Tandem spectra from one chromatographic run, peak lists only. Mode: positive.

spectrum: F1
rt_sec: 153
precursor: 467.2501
mass: [130.084, 191.115, 296.163, 318.217, 362.208, 363.211, 379.233, 379.271, 380.219, 381.250, 421.245, 423.260, 425.240, 467.251]
y: [5, 8, 5, 13, 30, 7, 5, 4, 5, 4, 5, 7, 12, 100]

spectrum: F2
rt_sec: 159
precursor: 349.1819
mass: [84.043, 84.079, 116.068, 120.076, 130.062, 158.092, 164.104, 229.114, 230.112, 273.115, 277.919, 349.182]
y: [7, 11, 7, 6, 6, 5, 6, 9, 6, 6, 7, 100]

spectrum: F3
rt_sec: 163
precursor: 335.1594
mass: [84.080, 86.097, 101.060, 108.045, 116.071, 135.053, 136.051, 184.072, 226.908, 235.107, 236.111, 238.126, 244.913, 335.159]
y: [6, 7, 9, 5, 10, 16, 5, 5, 8, 100, 8, 10, 5, 95]

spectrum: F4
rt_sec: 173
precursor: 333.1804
mass: [84.079, 123.041, 132.077, 133.073, 162.096, 205.015, 206.079, 223.029, 231.007, 233.127, 234.123, 247.087, 278.993, 333.181]
y: [7, 6, 6, 17, 6, 9, 5, 8, 6, 56, 5, 6, 5, 100]

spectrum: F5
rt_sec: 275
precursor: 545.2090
mass: [161.132, 355.265, 356.262, 393.206, 411.287, 429.227, 429.300, 447.236, 448.248, 509.192, 525.311, 527.191, 543.328, 545.213]
y: [6, 5, 5, 5, 8, 9, 13, 6, 7, 7, 6, 9, 100, 5]

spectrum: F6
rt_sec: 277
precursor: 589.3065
mass: [164.918, 299.141, 333.183, 346.197, 348.208, 392.192, 405.200, 406.217, 421.230, 464.218, 465.224, 466.231, 527.193, 589.298]
y: [9, 10, 8, 8, 18, 9, 10, 15, 20, 74, 100, 46, 8, 33]

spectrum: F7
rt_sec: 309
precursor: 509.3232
mass: [161.130, 509.320]
y: [6, 100]

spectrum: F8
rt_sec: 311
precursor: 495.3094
mass: [147.118, 171.114, 447.241, 448.232, 451.239, 453.268, 465.251, 466.249, 484.261, 493.237, 495.307]
y: [4, 5, 6, 7, 4, 4, 14, 5, 4, 3, 100]

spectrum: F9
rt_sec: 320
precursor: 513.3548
mass: [119.084, 251.171, 395.222, 413.237, 431.243, 449.258, 450.260, 467.263, 481.087, 500.247, 511.305, 511.341, 513.354]
y: [3, 2, 3, 3, 2, 3, 3, 4, 3, 2, 5, 3, 100]

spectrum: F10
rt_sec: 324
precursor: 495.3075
mass: [85.028, 121.100, 123.041, 145.020, 169.020, 189.011, 220.934, 305.014, 333.245, 451.076, 493.285, 495.309]
y: [7, 9, 8, 5, 7, 7, 7, 13, 6, 10, 7, 100]

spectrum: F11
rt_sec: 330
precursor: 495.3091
mass: [85.028, 123.043, 265.105, 333.241, 334.243, 435.274, 495.309]
y: [11, 6, 4, 16, 5, 6, 100]

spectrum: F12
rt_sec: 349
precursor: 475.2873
mass: [107.084, 417.213, 417.282, 418.285, 475.288]
y: [1, 1, 20, 4, 100]

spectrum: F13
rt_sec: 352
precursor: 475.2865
mass: [97.062, 109.102, 120.081, 201.162, 271.205, 417.279, 418.282, 431.243, 473.322, 475.286]
y: [4, 3, 3, 3, 3, 15, 4, 4, 3, 100]

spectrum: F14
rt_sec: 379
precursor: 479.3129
mass: [405.160, 423.180, 425.116, 477.310, 479.313]
y: [3, 2, 3, 2, 100]

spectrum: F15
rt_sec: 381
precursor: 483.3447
mass: [480.314, 481.327, 483.345]
y: [8, 42, 100]

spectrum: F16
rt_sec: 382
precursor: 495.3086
mass: [125.002, 184.072, 493.290, 495.309]
y: [5, 82, 18, 100]

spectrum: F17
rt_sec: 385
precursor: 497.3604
mass: [124.035, 176.151, 184.070, 189.162, 191.179, 439.355, 495.308, 497.360]
y: [3, 3, 5, 4, 5, 4, 25, 100]

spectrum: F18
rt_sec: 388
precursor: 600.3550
mass: [319.011, 497.352, 531.304, 559.327, 560.346, 577.340, 578.344, 579.345, 580.350, 595.349, 596.352, 597.362]
y: [5, 6, 7, 20, 6, 100, 47, 8, 6, 35, 15, 8]

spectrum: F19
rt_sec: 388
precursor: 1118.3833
mass: [104.105, 497.359, 498.364, 499.367, 515.370, 644.011, 645.013, 646.013]
y: [1, 38, 9, 2, 3, 100, 14, 2]

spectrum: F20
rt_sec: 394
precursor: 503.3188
mass: [445.314, 446.314, 447.318, 465.332, 501.293, 503.318]
y: [14, 3, 1, 1, 9, 100]

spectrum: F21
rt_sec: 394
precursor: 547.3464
mass: [489.337, 490.345, 501.298, 547.345]
y: [11, 4, 2, 100]

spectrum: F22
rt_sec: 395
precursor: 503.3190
mass: [308.943, 370.826, 445.312, 446.318, 465.335, 501.293, 503.320]
y: [2, 2, 14, 3, 2, 11, 100]

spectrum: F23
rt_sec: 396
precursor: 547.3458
mass: [489.342, 490.345, 501.298, 531.321, 544.288, 547.345]
y: [10, 2, 3, 2, 2, 100]

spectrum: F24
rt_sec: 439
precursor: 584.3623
mass: [173.133, 481.364, 543.338, 544.341, 545.349, 561.348, 562.350, 563.346, 579.357, 580.362, 581.364]
y: [3, 6, 25, 8, 3, 100, 24, 6, 30, 10, 3]

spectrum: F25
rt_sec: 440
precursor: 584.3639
mass: [279.228, 533.352, 543.338, 544.342, 558.015, 561.346, 562.348, 563.351, 579.360, 580.370, 584.366]
y: [4, 6, 26, 12, 6, 100, 31, 11, 42, 14, 4]

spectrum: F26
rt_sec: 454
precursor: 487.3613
mass: [263.047, 305.159, 319.111, 375.170, 376.174, 431.236, 487.360]
y: [9, 2, 11, 13, 6, 3, 100]

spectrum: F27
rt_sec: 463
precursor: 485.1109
mass: [263.043, 375.172, 482.433, 485.110]
y: [5, 18, 6, 100]

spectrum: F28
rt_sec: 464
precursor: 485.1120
mass: [319.109, 375.170, 483.266, 485.112]
y: [6, 6, 5, 100]

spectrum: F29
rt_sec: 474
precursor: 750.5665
mass: [750.565]
y: [100]

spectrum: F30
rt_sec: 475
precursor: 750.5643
mass: [750.453, 750.563]
y: [2, 100]

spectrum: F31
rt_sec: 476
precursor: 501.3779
mass: [500.431, 500.476, 501.375]
y: [3, 6, 100]

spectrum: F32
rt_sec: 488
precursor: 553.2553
mass: [550.502, 550.626, 551.637, 553.258]
y: [10, 17, 13, 100]

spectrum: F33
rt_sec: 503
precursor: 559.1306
mass: [301.210, 559.131]
y: [2, 100]

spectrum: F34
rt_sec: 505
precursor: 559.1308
mass: [559.132, 559.390, 559.418, 559.472]
y: [100, 2, 3, 2]

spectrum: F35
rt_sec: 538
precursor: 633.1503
mass: [223.064, 300.059, 355.066, 356.073, 357.067, 358.068, 373.096, 431.094, 633.149]
y: [2, 1, 1, 1, 2, 1, 1, 1, 100]

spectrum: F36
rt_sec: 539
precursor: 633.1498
mass: [184.889, 223.065, 226.875, 242.845, 285.006, 301.057, 346.783, 351.183, 355.063, 356.070, 357.064, 360.024, 631.484, 633.150]
y: [2, 1, 1, 1, 1, 2, 1, 1, 1, 1, 1, 1, 1, 100]

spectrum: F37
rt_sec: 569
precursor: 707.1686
mass: [90.974, 184.889, 185.887, 224.063, 268.996, 284.813, 287.006, 299.083, 301.059, 355.075, 356.071, 357.069, 705.478, 707.169]
y: [1, 1, 1, 1, 1, 1, 1, 1, 1, 1, 1, 1, 1, 100]

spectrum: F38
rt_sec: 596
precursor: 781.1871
mass: [223.062, 284.814, 285.008, 299.062, 301.059, 342.769, 355.069, 356.068, 357.068, 359.023, 361.030, 373.095, 431.084, 781.189]
y: [1, 1, 1, 2, 2, 2, 5, 2, 5, 1, 1, 1, 1, 100]

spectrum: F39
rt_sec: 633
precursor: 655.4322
mass: [123.039, 181.081, 190.899, 255.137, 367.172, 417.240, 445.272, 446.272, 460.293, 461.295, 462.303, 653.543, 655.437]
y: [4, 4, 3, 4, 4, 7, 35, 12, 77, 28, 5, 4, 100]

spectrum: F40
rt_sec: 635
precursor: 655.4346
mass: [190.903, 197.076, 309.165, 323.144, 341.151, 445.267, 446.279, 460.293, 461.298, 653.414, 653.503, 655.430]
y: [5, 8, 5, 6, 6, 12, 8, 48, 21, 5, 5, 100]

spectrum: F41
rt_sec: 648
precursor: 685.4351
mass: [123.041, 351.174, 519.266, 683.607, 685.436]
y: [6, 5, 5, 6, 100]

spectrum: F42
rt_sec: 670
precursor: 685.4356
mass: [64.976, 158.963, 164.081, 175.036, 209.074, 216.925, 250.116, 291.149, 311.011, 329.156, 409.200, 683.351, 683.545, 685.435]
y: [3, 3, 2, 2, 1, 2, 1, 1, 1, 2, 2, 2, 2, 100]

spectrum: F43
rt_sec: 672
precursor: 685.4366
mass: [90.974, 685.435]
y: [1, 100]

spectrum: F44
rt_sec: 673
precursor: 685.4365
mass: [685.436]
y: [100]

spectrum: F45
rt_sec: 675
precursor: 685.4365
mass: [685.435]
y: [100]

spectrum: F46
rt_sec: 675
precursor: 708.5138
mass: [123.041, 158.963, 216.925, 439.203, 495.262, 496.264, 551.327, 552.332, 607.389, 608.391, 663.455, 664.456, 665.461, 705.501]
y: [8, 8, 7, 16, 63, 18, 77, 46, 100, 46, 97, 44, 8, 7]

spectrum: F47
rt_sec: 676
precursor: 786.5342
mass: [122.096, 124.085, 495.263, 496.266, 551.330, 552.333, 607.388, 608.393, 663.452, 664.459, 783.535, 783.870, 784.207, 784.536]
y: [23, 100, 40, 15, 32, 17, 43, 20, 32, 15, 29, 64, 50, 25]

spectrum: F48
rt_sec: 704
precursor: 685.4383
mass: [90.973, 107.966, 123.039, 158.964, 190.925, 216.920, 226.951, 683.606, 685.433]
y: [3, 2, 2, 6, 3, 3, 7, 3, 100]

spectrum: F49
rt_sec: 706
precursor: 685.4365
mass: [123.040, 158.961, 191.029, 223.093, 226.948, 267.123, 295.158, 323.189, 339.147, 343.213, 683.367, 683.631, 685.437]
y: [3, 3, 3, 2, 5, 2, 2, 2, 2, 2, 2, 3, 100]

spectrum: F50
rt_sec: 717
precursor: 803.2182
mass: [148.983, 158.962, 197.079, 200.950, 216.916, 226.951, 362.931, 803.224]
y: [7, 13, 7, 9, 10, 60, 7, 100]

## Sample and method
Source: Mus musculus
Mass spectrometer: maXis
Sample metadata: material: feces; treatment: control virus (no DREADD) with C21; genotype: TH-Cre; time: day 9 of C21
